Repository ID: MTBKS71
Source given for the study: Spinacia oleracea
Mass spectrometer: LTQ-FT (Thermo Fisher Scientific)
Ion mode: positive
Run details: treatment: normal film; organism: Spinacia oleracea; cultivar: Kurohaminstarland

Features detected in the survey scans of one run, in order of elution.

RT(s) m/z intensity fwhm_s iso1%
2934 309.998 1.9e4 22 -
2936 502.587 9.9e3 24 -
2936 425.269 9.6e3 16 -
2936 460.708 9.2e3 14 -
2938 1105.711 7.6e3 16 -
2940 691.069 1.2e4 26 -
2940 552.864 8.4e3 8 -
2940 921.425 7.9e3 12 -
2942 614.280 1.0e4 14 -
2942 789.788 9.3e3 8 -
2944 236.184 2.1e4 22 -
2944 691.090 1.0e4 10 -
2950 350.117 1.4e4 58 -
2952 541.283 1.5e4 34 -
2954 552.837 8.8e3 28 -
2956 614.272 1.3e4 32 -
2956 409.274 9.6e3 14 -
2958 308.001 2.1e4 30 -
2958 691.044 1.2e4 26 -
2958 394.891 7.8e3 32 -
2960 691.056 1.3e4 24 -
2960 789.775 9.8e3 22 -
2960 502.587 7.9e3 26 -
2966 309.998 1.9e4 24 -
2966 552.859 1.3e4 24 -
2966 789.786 1.1e4 28 -
2966 394.901 9.1e3 34 -
2966 1382.083 8.4e3 30 -
2966 921.405 8.1e3 34 -
2968 236.184 1.8e4 20 -
2972 1066.239 9.0e3 18 233
2974 691.068 1.4e4 28 -
2974 614.289 1.0e4 18 -
2974 789.796 8.7e3 10 -
2974 502.599 8.7e3 24 -
2978 617.421 8.4e3 30 -
2982 599.411 1.8e4 38 46
2984 615.406 2.5e4 28 36
2984 308.001 2.2e4 8 -
2984 691.040 9.3e3 14 -
2984 463.131 9.0e3 8 -
2986 309.998 1.9e4 28 15
2986 614.253 1.2e4 8 -
2986 691.031 1.2e4 12 -
2986 552.829 1.1e4 14 -
2986 789.749 1.0e4 8 -
2986 460.694 8.5e3 10 -
2986 394.882 7.9e3 8 -
2986 502.573 7.8e3 12 -
2992 308.001 2.0e4 8 -
2996 614.264 1.1e4 8 -
2998 740.525 1.4e4 120 -
2998 789.778 1.0e4 16 -
2998 460.709 8.0e3 28 -
2998 394.895 7.7e3 28 -
3000 541.282 1.2e4 36 -
3002 614.291 8.7e3 14 -
3002 789.799 7.9e3 8 -
3004 309.998 2.0e4 8 -
3004 614.259 1.1e4 19 -
3004 789.767 9.4e3 22 -
3006 394.892 7.6e3 14 -
3008 614.271 1.1e4 12 -
3010 308.001 2.4e4 20 -
3010 309.998 2.0e4 17 -
3014 339.346 1.2e4 14 -
3014 583.416 8.3e3 13 -
3015 614.248 1.3e4 29 -
3017 236.184 1.9e4 37 -
3017 789.736 1.0e4 12 -
3017 552.826 9.7e3 23 -
3017 1200.769 9.0e3 199 -
3021 1100.715 8.4e3 231 -
3021 691.004 8.1e3 11 -
3023 691.016 1.0e4 11 -
3023 614.238 1.0e4 11 -
3023 552.818 9.7e3 19 -
3025 308.001 2.4e4 13 20
3027 691.039 1.2e4 13 -
3027 394.887 7.6e3 21 -
3029 350.117 1.4e4 25 -
3029 614.262 1.2e4 17 -
3029 552.837 1.0e4 15 -
3029 789.765 9.8e3 41 -
3029 311.995 8.6e3 43 -
3031 236.184 2.4e4 16 -
3031 614.274 1.5e4 16 -
3031 552.853 1.4e4 11 -
3031 425.273 9.2e3 12 -
3031 1106.674 8.8e3 39 42
3031 368.571 7.6e3 12 -
3032 872.773 2.1e4 269 -
3032 619.438 1.8e4 12 52
3032 899.793 1.5e4 247 -
3032 856.750 1.3e4 142 -
3032 469.355 9.8e3 29 33
3032 618.430 8.1e3 12 -
3032 882.765 7.7e3 117 -
3034 691.050 1.3e4 43 -
3034 716.524 8.6e3 122 -
3038 541.282 1.1e4 68 -
3040 691.073 1.2e4 12 -
3042 350.117 1.4e4 46 -
3042 552.831 9.7e3 12 -
3042 1121.645 7.6e3 139 -
3044 552.847 1.1e4 35 -
3044 1105.653 9.1e3 14 -
3046 425.268 7.6e3 39 -
3048 614.285 1.5e4 24 -
3048 691.059 1.5e4 12 -
3048 552.855 1.3e4 14 -
3048 789.778 1.2e4 14 -
3048 425.272 1.0e4 18 -
3048 460.714 9.9e3 14 -
3048 921.409 9.4e3 8 -
3048 502.597 9.4e3 8 -
3048 1382.075 8.1e3 16 -
3050 541.283 1.1e4 14 -
3052 309.998 2.2e4 18 -
3056 614.267 1.3e4 32 -
3056 394.891 8.3e3 16 -
3056 502.590 8.2e3 16 -
3064 617.422 1.2e4 14 28
3064 618.430 8.4e3 14 -
3066 309.998 2.6e4 28 -
3066 601.427 1.3e4 10 36
3066 599.411 8.2e3 20 -
3066 425.252 7.8e3 14 -
3068 691.016 1.1e4 10 -
3068 614.240 1.1e4 10 -
3068 552.817 9.5e3 10 -
3068 789.731 9.0e3 12 -
3068 394.874 7.6e3 14 -
3070 921.368 8.3e3 22 -
3070 425.255 7.9e3 34 -
3072 552.828 1.2e4 46 -
3072 789.748 1.1e4 28 -
3072 394.882 8.8e3 30 -
3072 1105.632 8.0e3 14 -
3072 460.692 7.8e3 42 -
3074 770.579 8.2e3 30 -
3080 280.264 1.1e4 12 -
3082 1218.781 8.6e3 177 -
3084 691.029 1.3e4 42 -
3086 308.001 2.6e4 16 -
3088 309.998 2.9e4 12 16
3088 541.282 1.4e4 12 -
3090 236.184 2.3e4 47 14
3090 614.282 1.1e4 20 -
3090 691.061 1.1e4 23 -
3090 619.438 9.9e3 20 53
3090 789.784 9.9e3 10 -
3092 601.427 1.3e4 16 45
3094 1083.690 1.8e4 398 71
3094 350.117 1.3e4 44 -
3094 614.252 1.3e4 42 -
3094 617.422 1.0e4 22 64
3094 502.572 8.6e3 42 -
3096 855.747 1.6e4 182 -
3100 309.998 2.8e4 8 -
3102 1464.025 1.7e4 255 -
3102 691.042 1.6e4 16 -
3102 614.263 1.4e4 17 -
3102 789.759 1.3e4 14 -
3102 552.837 1.2e4 33 -
3102 502.581 9.3e3 33 -
3102 394.890 9.2e3 16 -
3102 460.698 8.3e3 16 -
3102 425.264 8.2e3 25 -
3107 1105.646 8.3e3 12 -
3109 308.001 2.9e4 23 15
3109 691.051 1.3e4 12 -
3109 614.271 1.2e4 14 -
3109 1491.044 1.1e4 245 -
3109 541.282 1.0e4 25 -
3109 552.845 1.0e4 19 -
3109 789.772 9.9e3 33 -
3111 1465.028 1.7e4 232 -
3111 552.831 1.3e4 12 -
3111 394.884 9.6e3 45 -
3111 425.258 9.1e3 35 -
3111 882.765 8.2e3 31 -
3113 1238.791 9.3e3 73 -
3115 789.784 9.0e3 13 -
3117 308.001 2.8e4 17 -
3117 881.762 1.1e4 205 -
3117 311.995 9.9e3 17 -
3119 236.184 2.3e4 31 -
3119 691.062 1.1e4 10 -
3119 552.852 9.1e3 12 -
3123 614.255 1.4e4 13 -
3123 552.831 1.2e4 13 -
3123 921.378 9.0e3 27 -
3127 1466.031 8.8e3 232 -
3128 552.847 9.5e3 15 -
3128 394.892 8.3e3 48 -
3130 885.556 3.2e4 174 65
3132 308.001 2.7e4 10 -
3132 691.050 1.3e4 23 -
3134 502.586 8.1e3 25 -
3134 425.268 7.5e3 21 -
3138 614.273 1.2e4 6 -
3142 691.006 8.0e3 18 -
3142 614.231 7.6e3 8 -
3144 308.001 2.5e4 17 -
3148 614.258 1.1e4 32 -
3148 552.830 9.3e3 29 -
3150 613.484 9.4e3 39 -
3154 691.022 1.2e4 13 -
3154 614.247 1.1e4 25 -
3154 552.819 1.1e4 12 -
3154 789.735 9.5e3 13 -
3155 614.239 1.1e4 10 -
3155 425.247 8.0e3 8 -
3157 1126.692 2.2e4 284 26
3159 308.001 2.7e4 25 -
3159 554.177 1.8e4 10 25
3159 350.117 1.0e4 35 -
3163 1123.623 2.2e4 281 72
3163 691.050 1.2e4 12 -
3165 561.838 1.5e4 263 -
3165 552.846 9.7e3 21 -
3165 789.771 9.5e3 13 -
3165 502.586 7.7e3 10 -
3169 691.036 1.1e4 23 -
3171 394.885 8.1e3 25 -
3173 502.559 7.9e3 15 -
3175 614.276 8.5e3 15 -
3176 1490.041 1.1e4 248 -
3178 236.184 1.9e4 14 -
3178 562.339 8.2e3 257 -
3180 1251.297 9.3e3 181 -
3180 541.282 7.7e3 29 -
3184 308.001 2.4e4 12 -
3186 691.046 1.2e4 28 -
3186 1238.290 1.2e4 89 -
3188 552.831 8.7e3 17 -
3190 614.266 1.2e4 32 -
3197 691.016 9.7e3 5 -
3197 614.240 8.9e3 19 -
3199 1225.699 9.6e3 15 61
3201 299.705 1.1e4 13 28
3201 199.807 1.0e4 11 44
3203 552.832 9.6e3 7 -
3205 236.184 2.1e4 34 -
3210 308.001 2.5e4 28 -
3218 309.998 2.2e4 42 17
3220 614.265 9.7e3 27 -
3222 615.406 2.7e4 19 44
3222 584.419 1.1e4 17 22
3224 236.184 1.7e4 11 -
3226 614.286 8.8e3 8 -
3226 691.068 8.7e3 13 -
3226 552.857 7.9e3 10 -
3229 924.273 9.3e3 31 -
3231 691.044 1.1e4 29 -
3231 789.757 8.6e3 15 -
3231 614.258 8.3e3 10 -
3231 552.832 7.6e3 21 -
3233 236.184 2.0e4 41 -
3239 583.416 2.3e4 44 -
3239 565.405 1.1e4 15 51
3241 898.790 2.2e4 251 -
3243 614.270 1.1e4 35 -
3243 691.054 1.1e4 46 -
3245 308.001 2.4e4 39 -
3251 552.842 1.0e4 8 -
3255 614.256 9.9e3 16 -
3255 691.032 9.8e3 22 -
3255 552.829 8.7e3 24 -
3255 789.751 8.2e3 16 -
3259 309.998 2.3e4 12 -
3262 873.776 1.5e4 77 -
3262 614.263 1.1e4 29 -
3262 1105.645 1.0e4 18 -
3262 552.838 8.7e3 29 -
3264 614.251 8.9e3 22 -
3269 309.998 2.1e4 8 -
3271 928.593 1.0e4 35 -
3275 993.630 1.1e4 27 -
3275 947.515 8.3e3 37 -
3277 1265.196 1.2e4 29 -
3279 931.542 1.6e4 35 -
3279 614.255 9.9e3 8 -
3279 1258.671 7.9e3 33 73
3279 552.831 7.6e3 15 -
3281 1146.758 8.9e3 23 61
3281 1286.592 8.3e3 27 63
3283 996.629 1.0e4 31 66
3283 614.272 9.4e3 23 -
3283 552.847 8.0e3 13 -
3283 1264.695 7.6e3 29 105
3285 747.507 1.7e4 29 46
3285 691.054 9.0e3 17 -
3289 1134.749 1.1e4 35 -
3289 932.546 8.4e3 35 36
3292 308.001 2.3e4 33 -
3292 940.602 9.1e3 35 -
3294 691.094 1.0e4 18 -
3294 614.308 9.7e3 18 -
3294 552.876 8.1e3 12 -
3294 1106.674 8.0e3 70 34
3298 236.184 2.3e4 41 -
3298 899.793 1.1e4 8 -
3300 282.279 1.6e4 8 -
3303 691.075 2.9e4 9 -
3303 552.849 2.8e4 5 -
3303 614.289 2.7e4 20 -
3303 394.892 2.6e4 10 -
3303 789.801 2.6e4 11 -
3303 921.402 2.4e4 13 -
3303 552.862 2.3e4 10 -
3303 545.946 2.2e4 5 70
3303 425.267 2.1e4 10 -
3303 1080.222 2.1e4 8 225
3303 460.705 2.1e4 16 -
3303 553.262 2.0e4 7 51
3303 826.413 2.0e4 5 -
3303 502.585 2.0e4 14 -
3303 309.004 2.0e4 9 -
3303 834.408 1.9e4 7 -
3303 368.567 1.8e4 10 -
3303 502.602 1.8e4 9 -
3303 614.296 1.8e4 13 -
3303 270.313 1.8e4 7 -
3303 570.326 1.7e4 9 41
3303 425.283 1.6e4 5 -
3303 269.805 1.6e4 12 38
3303 425.279 1.6e4 14 -
3303 269.803 1.5e4 9 42
3303 368.577 1.5e4 10 -
3303 269.799 1.4e4 12 -
3303 359.740 1.4e4 12 -
3303 270.143 1.4e4 20 35
3303 327.687 1.3e4 8 -
3303 215.840 1.3e4 10 -
3303 378.030 1.2e4 5 -
3303 381.036 1.1e4 11 -
3303 405.466 1.1e4 5 -
3303 810.448 1.0e4 9 88
3303 179.867 9.9e3 8 -
3303 345.531 9.4e3 12 -
3303 270.305 9.1e3 7 -
3303 415.449 8.8e3 5 -
3303 425.289 8.8e3 18 -
3303 345.542 8.6e3 5 -
3303 394.910 8.5e3 5 -
3303 269.796 8.3e3 10 -
3303 680.350 8.3e3 19 -
3303 810.361 8.1e3 12 73
3303 539.617 7.7e3 11 -
3305 789.785 2.9e4 16 -
3305 1114.555 2.8e4 10 63
3305 203.098 2.6e4 8 -
3305 551.353 2.4e4 7 69
3305 460.715 2.4e4 7 -
3305 625.277 2.4e4 12 36
3305 425.274 2.3e4 9 -
3305 270.145 2.3e4 27 -
3305 502.595 2.2e4 9 -
3305 394.898 2.2e4 10 -
3305 1105.676 2.1e4 9 -
3305 359.736 1.7e4 9 -
3305 1115.060 1.6e4 12 110
3305 368.572 1.6e4 7 -
3305 405.708 1.5e4 12 -
3305 1450.815 1.5e4 19 61
3305 359.732 1.4e4 16 -
3305 215.843 1.3e4 10 -
3305 270.310 1.3e4 8 -
3305 304.645 1.3e4 21 -
3305 269.801 1.2e4 12 52
3305 394.903 1.2e4 13 -
3305 179.869 1.1e4 7 -
3305 539.602 1.1e4 12 -
3305 615.405 1.1e4 10 -
3305 359.728 1.1e4 10 -
3305 215.842 1.0e4 12 -
3305 154.000 9.3e3 7 -
3305 539.583 8.1e3 19 -
3305 325.212 7.8e3 14 -
3307 534.939 1.8e4 7 119
3307 626.346 1.4e4 18 -
3307 552.831 9.8e3 14 -
3308 691.044 1.8e4 14 -
3308 614.265 1.7e4 14 -
3308 552.839 1.5e4 14 -
3308 789.762 1.4e4 11 -
3308 614.253 1.2e4 9 -
3308 394.884 1.1e4 5 -
3308 921.382 1.1e4 13 -
3308 425.259 8.2e3 9 -
3310 265.954 1.8e4 14 -
3312 267.951 1.7e4 14 -
3312 691.047 1.6e4 17 -
3317 818.918 1.4e4 21 20
3317 614.270 1.1e4 11 -
3317 552.846 9.9e3 7 -
3317 789.773 8.8e3 31 -
3319 808.410 1.1e4 24 43
3321 821.909 1.2e4 36 -
3325 270.313 1.7e4 23 -
3325 405.216 1.1e4 17 -
3325 810.448 7.8e3 28 33
3327 203.098 1.6e4 14 -
3337 552.848 7.8e3 10 -
3370 304.640 1.2e4 15 -
3370 308.001 1.2e4 19 -
3383 270.145 7.5e3 28 26
